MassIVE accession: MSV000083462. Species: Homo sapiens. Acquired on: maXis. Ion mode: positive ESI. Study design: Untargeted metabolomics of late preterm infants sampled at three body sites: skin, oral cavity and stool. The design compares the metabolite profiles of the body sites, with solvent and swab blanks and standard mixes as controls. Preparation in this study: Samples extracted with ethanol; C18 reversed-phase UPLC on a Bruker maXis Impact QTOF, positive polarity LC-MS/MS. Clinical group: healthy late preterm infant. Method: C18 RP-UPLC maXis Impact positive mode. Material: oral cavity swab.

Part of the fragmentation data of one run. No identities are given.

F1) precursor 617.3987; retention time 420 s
89.063 -> 51
102.072 -> 13
121.069 -> 46
124.085 -> 21
133.090 -> 86
144.082 -> 22
147.086 -> 19
165.096 -> 21
166.096 -> 18
177.118 -> 35
247.214 -> 55
291.242 -> 33
407.218 -> 16
451.246 -> 20
478.005 -> 19
495.274 -> 15
540.025 -> 43
558.037 -> 18
614.385 -> 127
614.885 -> 73
615.387 -> 40
617.394 -> 1000

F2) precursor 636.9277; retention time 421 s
85.105 -> 126
87.048 -> 150
89.063 -> 646
102.072 -> 128
121.069 -> 414
124.084 -> 195
133.090 -> 1000
144.082 -> 301
147.086 -> 182
149.102 -> 140
165.096 -> 251
166.096 -> 255
177.118 -> 518
188.109 -> 136
247.214 -> 686
291.242 -> 420
337.116 -> 248
363.189 -> 123
407.218 -> 202
451.247 -> 256
495.271 -> 191
633.443 -> 139

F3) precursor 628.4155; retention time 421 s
85.105 -> 166
87.048 -> 145
89.064 -> 639
121.068 -> 315
133.090 -> 1000
144.082 -> 261
147.086 -> 215
149.100 -> 166
166.097 -> 288
177.118 -> 443
221.146 -> 153
247.214 -> 628
248.218 -> 152
291.242 -> 467
337.117 -> 174
407.218 -> 306
451.247 -> 356
495.273 -> 199
595.382 -> 153
603.367 -> 321
603.865 -> 260
625.387 -> 271

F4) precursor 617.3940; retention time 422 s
89.063 -> 42
121.068 -> 42
124.085 -> 17
133.090 -> 71
144.082 -> 24
147.085 -> 20
165.096 -> 18
177.118 -> 37
247.213 -> 53
291.241 -> 33
319.234 -> 81
393.984 -> 18
451.245 -> 22
476.009 -> 21
478.004 -> 29
540.023 -> 90
558.033 -> 29
614.383 -> 107
614.719 -> 19
614.887 -> 78
615.385 -> 47
617.392 -> 1000

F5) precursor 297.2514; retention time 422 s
67.058 -> 66
79.059 -> 58
81.074 -> 247
93.073 -> 119
95.089 -> 351
107.090 -> 135
109.105 -> 230
119.090 -> 43
121.106 -> 89
123.119 -> 48
127.115 -> 81
131.089 -> 44
133.105 -> 52
135.120 -> 142
139.115 -> 42
145.107 -> 42
147.122 -> 45
153.132 -> 93
155.148 -> 241
169.128 -> 1000
170.131 -> 144
279.243 -> 86

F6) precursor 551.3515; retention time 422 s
85.105 -> 17
89.064 -> 41
102.072 -> 14
121.068 -> 60
124.085 -> 12
133.090 -> 70
144.081 -> 17
147.084 -> 18
163.116 -> 11
165.096 -> 20
177.118 -> 37
247.213 -> 49
291.242 -> 16
407.217 -> 15
451.249 -> 19
495.269 -> 18
548.340 -> 128
548.842 -> 79
549.342 -> 66
549.671 -> 15
549.848 -> 13
551.349 -> 1000

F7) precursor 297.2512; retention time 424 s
67.057 -> 90
79.058 -> 92
81.074 -> 296
83.089 -> 60
91.058 -> 68
93.073 -> 127
95.089 -> 569
97.103 -> 58
107.088 -> 113
109.104 -> 243
121.105 -> 100
131.090 -> 60
135.121 -> 150
137.136 -> 75
155.147 -> 197
169.127 -> 859
169.163 -> 397
170.130 -> 112
183.143 -> 1000
184.146 -> 109
251.243 -> 262
279.239 -> 97

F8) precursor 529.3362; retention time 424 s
89.063 -> 61
102.069 -> 21
121.069 -> 74
133.090 -> 104
135.084 -> 18
147.085 -> 32
149.100 -> 23
163.117 -> 21
165.096 -> 19
177.116 -> 35
233.084 -> 67
247.210 -> 45
248.214 -> 19
291.239 -> 28
363.187 -> 19
451.243 -> 33
495.269 -> 25
526.328 -> 159
526.661 -> 30
526.826 -> 82
527.329 -> 48
529.335 -> 1000

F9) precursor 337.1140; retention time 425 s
105.037 -> 110
183.141 -> 90
215.028 -> 90
231.099 -> 56
335.196 -> 155
337.115 -> 1000

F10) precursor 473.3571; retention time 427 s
85.105 -> 6
89.063 -> 8
133.089 -> 14
149.063 -> 6
177.117 -> 6
271.139 -> 5
328.195 -> 6
339.274 -> 5
340.285 -> 8
353.210 -> 7
371.220 -> 13
381.322 -> 20
427.332 -> 47
428.335 -> 12
429.337 -> 5
470.259 -> 7
471.293 -> 7
473.359 -> 1000

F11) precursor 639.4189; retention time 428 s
89.063 -> 15
121.068 -> 13
133.089 -> 24
135.083 -> 8
144.081 -> 7
147.083 -> 5
163.078 -> 5
165.092 -> 6
166.096 -> 7
177.118 -> 10
210.126 -> 5
221.144 -> 7
247.213 -> 10
338.121 -> 6
341.216 -> 10
341.276 -> 5
353.208 -> 7
365.148 -> 6
636.393 -> 19
636.904 -> 10
637.405 -> 11
639.424 -> 1000

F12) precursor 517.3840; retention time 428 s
85.105 -> 16
87.047 -> 7
89.063 -> 31
102.071 -> 10
121.065 -> 10
133.090 -> 51
144.080 -> 8
166.096 -> 10
177.117 -> 15
207.061 -> 8
210.120 -> 10
227.133 -> 19
245.147 -> 8
247.211 -> 11
251.084 -> 7
277.102 -> 8
407.217 -> 9
514.309 -> 7
514.815 -> 8
515.334 -> 28
515.384 -> 18
517.385 -> 1000

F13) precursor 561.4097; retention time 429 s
85.105 -> 19
89.064 -> 57
102.073 -> 16
103.042 -> 24
121.068 -> 40
133.090 -> 63
135.082 -> 19
144.080 -> 27
149.063 -> 15
163.082 -> 14
177.116 -> 38
221.145 -> 18
247.210 -> 18
251.086 -> 18
291.236 -> 20
333.197 -> 16
451.248 -> 21
495.280 -> 15
558.352 -> 59
558.852 -> 48
559.364 -> 46
561.413 -> 1000

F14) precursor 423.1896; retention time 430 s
85.105 -> 13
89.062 -> 11
105.038 -> 34
162.983 -> 27
163.080 -> 15
180.993 -> 36
233.073 -> 11
277.102 -> 11
301.148 -> 248
302.155 -> 54
353.210 -> 30
355.231 -> 11
371.220 -> 101
372.227 -> 18
373.233 -> 12
420.292 -> 315
421.297 -> 92
423.189 -> 1000

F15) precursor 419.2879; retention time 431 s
89.063 -> 8
105.037 -> 41
121.108 -> 6
142.063 -> 9
163.080 -> 84
164.085 -> 8
197.008 -> 8
199.115 -> 8
215.025 -> 6
293.144 -> 35
301.150 -> 40
333.176 -> 8
335.190 -> 6
353.211 -> 21
371.222 -> 33
417.275 -> 7
419.288 -> 1000

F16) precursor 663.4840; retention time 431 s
89.063 -> 16
121.069 -> 5
133.089 -> 22
177.116 -> 9
184.079 -> 9
247.213 -> 5
261.227 -> 11
305.255 -> 8
365.145 -> 107
366.147 -> 25
367.151 -> 6
661.417 -> 71
661.470 -> 111
661.918 -> 39
663.484 -> 1000

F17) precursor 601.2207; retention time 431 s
89.063 -> 24
105.036 -> 8
121.067 -> 8
133.089 -> 29
149.064 -> 7
163.080 -> 14
166.096 -> 6
177.116 -> 14
233.084 -> 214
234.087 -> 23
261.114 -> 18
261.227 -> 14
365.145 -> 16
381.104 -> 215
382.107 -> 55
383.105 -> 8
409.136 -> 6
421.134 -> 8
479.180 -> 71
480.186 -> 16
599.375 -> 27
601.221 -> 1000

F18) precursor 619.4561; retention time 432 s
133.089 -> 14
177.117 -> 8
289.950 -> 11
319.234 -> 17
320.235 -> 12
331.959 -> 18
351.969 -> 16
373.972 -> 10
393.979 -> 46
413.986 -> 26
415.984 -> 29
455.998 -> 44
457.995 -> 11
476.007 -> 42
478.001 -> 84
540.020 -> 231
541.022 -> 17
558.031 -> 80
617.392 -> 38
617.440 -> 92
617.889 -> 17
619.456 -> 1000

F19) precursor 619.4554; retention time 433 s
289.949 -> 6
291.944 -> 6
331.960 -> 13
351.967 -> 8
353.964 -> 7
393.981 -> 20
395.975 -> 6
413.985 -> 19
415.982 -> 22
455.999 -> 26
457.995 -> 7
476.006 -> 26
478.001 -> 53
478.997 -> 5
540.020 -> 130
541.023 -> 10
558.030 -> 46
617.392 -> 18
617.440 -> 65
617.888 -> 7
619.456 -> 1000

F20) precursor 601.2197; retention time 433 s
89.062 -> 16
105.036 -> 6
133.089 -> 27
149.063 -> 6
163.078 -> 9
177.116 -> 15
233.084 -> 177
234.087 -> 21
261.116 -> 10
365.146 -> 11
381.104 -> 193
382.107 -> 47
409.138 -> 7
421.136 -> 7
479.179 -> 122
480.186 -> 27
481.185 -> 7
599.370 -> 17
601.220 -> 1000

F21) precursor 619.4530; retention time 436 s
331.962 -> 5
393.979 -> 11
413.985 -> 8
415.978 -> 8
455.996 -> 10
476.004 -> 13
477.999 -> 25
540.017 -> 58
541.020 -> 5
558.029 -> 20
617.438 -> 14
619.454 -> 1000

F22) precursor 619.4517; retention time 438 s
393.977 -> 8
415.982 -> 6
455.997 -> 8
476.003 -> 10
477.999 -> 18
540.017 -> 48
558.028 -> 17
617.436 -> 7
619.452 -> 1000

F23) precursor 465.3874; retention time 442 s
71.089 -> 211
85.104 -> 191
89.062 -> 1000
99.120 -> 42
107.070 -> 42
111.118 -> 57
117.093 -> 65
125.133 -> 43
133.088 -> 845
134.092 -> 53
177.115 -> 429
204.993 -> 42
239.151 -> 100
252.171 -> 66
283.180 -> 182
289.161 -> 82
296.195 -> 58
296.701 -> 41
318.213 -> 53
333.197 -> 137
377.226 -> 56
463.307 -> 150

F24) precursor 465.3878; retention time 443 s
71.089 -> 181
83.087 -> 34
85.104 -> 219
89.062 -> 928
90.064 -> 68
99.119 -> 38
111.119 -> 37
113.135 -> 52
127.145 -> 39
133.088 -> 1000
134.093 -> 56
177.115 -> 433
178.119 -> 34
195.126 -> 50
239.151 -> 89
252.172 -> 38
283.179 -> 132
289.166 -> 33
296.203 -> 82
333.195 -> 60
377.224 -> 33
463.311 -> 85

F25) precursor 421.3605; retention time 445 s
71.088 -> 146
83.086 -> 50
85.103 -> 483
89.062 -> 816
90.064 -> 72
99.117 -> 84
111.120 -> 66
113.137 -> 49
117.093 -> 49
133.088 -> 1000
134.091 -> 84
151.099 -> 104
162.983 -> 129
177.114 -> 138
180.995 -> 114
195.126 -> 137
199.000 -> 72
239.151 -> 179
274.188 -> 61
419.289 -> 54

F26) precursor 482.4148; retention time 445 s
71.088 -> 29
85.104 -> 57
89.062 -> 190
133.088 -> 245
137.002 -> 500
147.025 -> 49
155.013 -> 36
163.019 -> 31
173.003 -> 29
177.115 -> 105
191.014 -> 204
193.066 -> 37
200.998 -> 107
219.009 -> 1000
220.012 -> 109
221.013 -> 31
237.019 -> 86
275.074 -> 60
283.180 -> 127
293.084 -> 77
349.148 -> 51
465.388 -> 66

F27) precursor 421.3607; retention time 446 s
71.088 -> 63
85.103 -> 144
89.062 -> 404
90.064 -> 43
107.072 -> 33
133.088 -> 360
134.986 -> 73
151.100 -> 32
152.997 -> 361
162.981 -> 362
177.116 -> 77
180.992 -> 1000
181.997 -> 62
195.122 -> 34
199.003 -> 145
237.055 -> 94
239.153 -> 129
252.171 -> 31
255.066 -> 37
274.184 -> 59
277.138 -> 30
311.132 -> 32

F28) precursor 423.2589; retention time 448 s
134.986 -> 98
152.997 -> 392
162.982 -> 337
180.993 -> 1000
181.996 -> 41
199.003 -> 163
237.056 -> 47

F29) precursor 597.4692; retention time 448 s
71.088 -> 78
85.104 -> 162
87.046 -> 51
89.062 -> 674
99.120 -> 53
113.135 -> 47
117.093 -> 62
127.151 -> 69
133.088 -> 1000
134.091 -> 74
177.115 -> 419
183.214 -> 133
221.143 -> 61
227.241 -> 46
274.040 -> 40
302.074 -> 41
318.213 -> 44
358.139 -> 53
384.254 -> 268
384.753 -> 116
385.258 -> 44
386.170 -> 42

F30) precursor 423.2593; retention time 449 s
134.986 -> 116
152.997 -> 449
162.982 -> 362
180.993 -> 1000
181.996 -> 42
199.003 -> 152
237.056 -> 43

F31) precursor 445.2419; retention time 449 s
179.071 -> 50
259.039 -> 42
315.102 -> 54
333.114 -> 35
389.177 -> 75
443.343 -> 1000
445.241 -> 162

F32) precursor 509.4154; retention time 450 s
71.088 -> 51
85.104 -> 223
89.062 -> 878
99.118 -> 53
107.072 -> 52
113.134 -> 59
127.150 -> 55
133.088 -> 1000
134.091 -> 78
177.115 -> 332
180.991 -> 58
183.214 -> 92
205.097 -> 53
274.184 -> 86
283.180 -> 74
296.198 -> 952
296.700 -> 321
297.201 -> 88
327.205 -> 139
367.092 -> 72
441.163 -> 95
507.318 -> 102

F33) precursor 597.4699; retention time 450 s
71.089 -> 82
85.103 -> 102
87.045 -> 56
89.062 -> 679
113.135 -> 52
117.093 -> 110
127.151 -> 67
133.088 -> 1000
134.092 -> 98
141.168 -> 47
177.114 -> 443
183.213 -> 156
221.144 -> 80
302.071 -> 66
330.108 -> 72
358.141 -> 49
384.254 -> 542
384.752 -> 192
385.262 -> 53
415.265 -> 71
442.233 -> 47
595.267 -> 105

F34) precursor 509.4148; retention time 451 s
71.088 -> 146
85.103 -> 190
89.062 -> 1000
99.120 -> 46
111.121 -> 43
113.135 -> 41
133.088 -> 816
177.115 -> 354
180.994 -> 57
183.214 -> 156
205.095 -> 37
239.155 -> 52
274.186 -> 74
283.180 -> 108
296.199 -> 639
296.701 -> 191
327.205 -> 67
367.095 -> 53
385.103 -> 38
441.167 -> 85
475.276 -> 42
507.318 -> 108

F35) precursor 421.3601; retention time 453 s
85.104 -> 22
89.062 -> 90
133.088 -> 71
134.986 -> 90
152.997 -> 480
162.982 -> 343
171.008 -> 23
180.992 -> 1000
181.995 -> 27
199.003 -> 164
237.055 -> 44

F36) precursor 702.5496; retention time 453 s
85.103 -> 94
89.062 -> 542
99.119 -> 57
113.134 -> 79
117.092 -> 85
127.150 -> 61
131.072 -> 51
133.088 -> 1000
134.092 -> 78
175.100 -> 47
177.115 -> 585
178.119 -> 55
183.214 -> 294
221.141 -> 137
227.240 -> 85
265.169 -> 54
271.266 -> 96
315.296 -> 67
503.313 -> 128
685.523 -> 272
686.524 -> 79
702.549 -> 418

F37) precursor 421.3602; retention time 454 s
71.088 -> 24
85.103 -> 27
89.062 -> 135
133.088 -> 75
134.986 -> 104
152.998 -> 456
162.982 -> 346
171.009 -> 25
177.117 -> 27
180.992 -> 1000
181.997 -> 29
199.003 -> 158
237.058 -> 38
239.154 -> 33

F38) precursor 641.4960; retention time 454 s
71.088 -> 58
85.104 -> 131
87.045 -> 55
89.062 -> 714
97.105 -> 41
127.150 -> 47
131.072 -> 69
133.088 -> 1000
134.090 -> 42
141.164 -> 52
175.100 -> 44
177.115 -> 400
183.214 -> 203
221.142 -> 65
271.270 -> 46
325.203 -> 424
326.207 -> 68
337.110 -> 334
338.112 -> 76
459.293 -> 55
607.357 -> 43
639.391 -> 54

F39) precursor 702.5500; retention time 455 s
85.103 -> 112
87.046 -> 72
89.061 -> 533
113.134 -> 55
117.093 -> 84
127.151 -> 104
131.072 -> 58
133.087 -> 1000
134.092 -> 65
175.099 -> 58
177.114 -> 524
183.214 -> 189
221.142 -> 122
227.239 -> 53
271.267 -> 100
315.295 -> 80
365.142 -> 76
407.063 -> 48
503.318 -> 91
685.527 -> 202
686.532 -> 103
702.550 -> 306

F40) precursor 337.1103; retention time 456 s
161.069 -> 75
163.028 -> 53
189.044 -> 93
207.055 -> 206
227.105 -> 75
233.073 -> 114
251.087 -> 163
277.094 -> 147
298.279 -> 96
318.210 -> 59
337.110 -> 1000

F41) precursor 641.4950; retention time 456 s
85.104 -> 126
87.047 -> 88
89.062 -> 643
117.093 -> 57
127.150 -> 57
133.087 -> 1000
134.093 -> 108
149.063 -> 91
177.115 -> 399
183.213 -> 203
227.240 -> 65
325.203 -> 900
326.208 -> 200
337.111 -> 618
338.113 -> 194
575.425 -> 127
597.473 -> 58
607.358 -> 86
638.374 -> 67
638.431 -> 101
639.393 -> 100
641.485 -> 62

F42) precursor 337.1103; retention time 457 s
95.088 -> 45
105.037 -> 43
251.078 -> 56
335.186 -> 78
337.110 -> 1000

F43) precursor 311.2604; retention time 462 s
93.072 -> 61
105.035 -> 371
125.098 -> 41
149.061 -> 1000
197.014 -> 63
311.259 -> 209

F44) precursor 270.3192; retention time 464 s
71.088 -> 88
85.102 -> 127
163.029 -> 35
270.320 -> 1000

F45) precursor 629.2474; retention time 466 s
89.063 -> 36
133.087 -> 89
149.062 -> 19
163.080 -> 24
177.116 -> 57
189.019 -> 35
261.113 -> 309
262.115 -> 34
287.093 -> 44
325.205 -> 15
334.099 -> 17
337.110 -> 71
338.112 -> 29
409.082 -> 20
409.132 -> 268
410.135 -> 102
507.207 -> 130
508.216 -> 52
611.478 -> 31
627.423 -> 16
627.456 -> 19
629.245 -> 1000

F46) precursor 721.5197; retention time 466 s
133.087 -> 7
151.114 -> 5
184.071 -> 6
270.316 -> 5
337.113 -> 12
718.579 -> 6
719.463 -> 13
721.519 -> 1000

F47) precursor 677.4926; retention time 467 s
337.109 -> 228
338.113 -> 42
365.142 -> 485
366.145 -> 74
675.441 -> 13
677.492 -> 1000

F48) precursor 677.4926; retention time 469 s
337.110 -> 284
338.113 -> 48
365.141 -> 557
366.144 -> 89
675.453 -> 12
677.493 -> 1000

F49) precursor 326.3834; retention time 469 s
85.103 -> 6
184.209 -> 21
186.224 -> 203
187.227 -> 28
215.030 -> 7
326.383 -> 1000

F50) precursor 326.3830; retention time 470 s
184.206 -> 21
186.224 -> 226
187.228 -> 24
326.383 -> 1000

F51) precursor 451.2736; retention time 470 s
89.060 -> 34
121.103 -> 45
125.095 -> 24
133.100 -> 27
139.078 -> 22
187.151 -> 23
203.177 -> 22
205.161 -> 125
215.144 -> 41
229.160 -> 71
233.156 -> 115
321.131 -> 21
395.216 -> 84
396.214 -> 31
435.330 -> 78
448.282 -> 22
449.268 -> 36
451.273 -> 1000

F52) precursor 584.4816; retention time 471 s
71.090 -> 171
85.101 -> 139
89.061 -> 557
133.088 -> 1000
141.165 -> 153
177.115 -> 661
189.114 -> 145
197.226 -> 82
221.140 -> 135
227.130 -> 142
267.159 -> 121
270.317 -> 179
285.282 -> 79
329.303 -> 102
371.233 -> 208
483.375 -> 229
484.379 -> 188
567.456 -> 187
568.453 -> 101
581.362 -> 80
581.408 -> 77
582.371 -> 173

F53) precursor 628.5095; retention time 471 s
85.103 -> 78
89.063 -> 241
113.130 -> 86
133.087 -> 1000
134.092 -> 70
141.163 -> 70
149.059 -> 106
155.186 -> 79
177.114 -> 454
197.229 -> 126
261.112 -> 155
329.312 -> 73
337.109 -> 273
409.130 -> 81
415.258 -> 146
507.208 -> 87
611.479 -> 155
612.489 -> 87
625.053 -> 132
625.411 -> 91
626.355 -> 79
628.512 -> 155

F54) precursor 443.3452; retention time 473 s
105.072 -> 20
107.087 -> 31
133.102 -> 29
135.117 -> 22
145.102 -> 32
147.119 -> 36
151.078 -> 37
159.121 -> 23
173.097 -> 25
179.072 -> 35
197.079 -> 25
211.149 -> 24
225.078 -> 38
315.103 -> 49
333.112 -> 24
343.312 -> 20
365.324 -> 26
389.177 -> 54
407.338 -> 53
425.344 -> 44
441.331 -> 31
443.346 -> 1000

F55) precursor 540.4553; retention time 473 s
85.104 -> 118
89.061 -> 760
117.093 -> 252
127.151 -> 194
133.087 -> 1000
175.134 -> 192
177.114 -> 549
197.229 -> 281
221.145 -> 221
283.182 -> 118
313.195 -> 127
327.212 -> 385
371.245 -> 108
447.296 -> 112
523.434 -> 259
524.435 -> 175
538.391 -> 106
540.453 -> 219

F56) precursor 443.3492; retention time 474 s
109.104 -> 29
145.104 -> 27
147.119 -> 23
157.103 -> 21
159.118 -> 26
161.099 -> 28
179.072 -> 51
197.085 -> 26
225.080 -> 29
225.167 -> 25
233.082 -> 21
259.039 -> 20
315.101 -> 53
333.115 -> 23
365.326 -> 32
379.340 -> 20
389.178 -> 36
389.326 -> 22
407.335 -> 59
425.346 -> 42
441.325 -> 97
443.346 -> 1000

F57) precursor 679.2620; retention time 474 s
337.108 -> 465
338.113 -> 102
365.141 -> 1000
366.144 -> 225
367.150 -> 22
677.492 -> 629

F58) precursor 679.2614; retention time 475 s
337.109 -> 517
338.115 -> 91
365.141 -> 1000
366.145 -> 229
367.149 -> 32
677.491 -> 692

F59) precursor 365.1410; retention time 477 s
105.036 -> 71
163.081 -> 35
215.029 -> 56
243.102 -> 49
365.141 -> 1000

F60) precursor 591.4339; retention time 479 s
411.368 -> 1000
412.372 -> 313
413.375 -> 41
429.378 -> 41
589.438 -> 525
591.443 -> 37
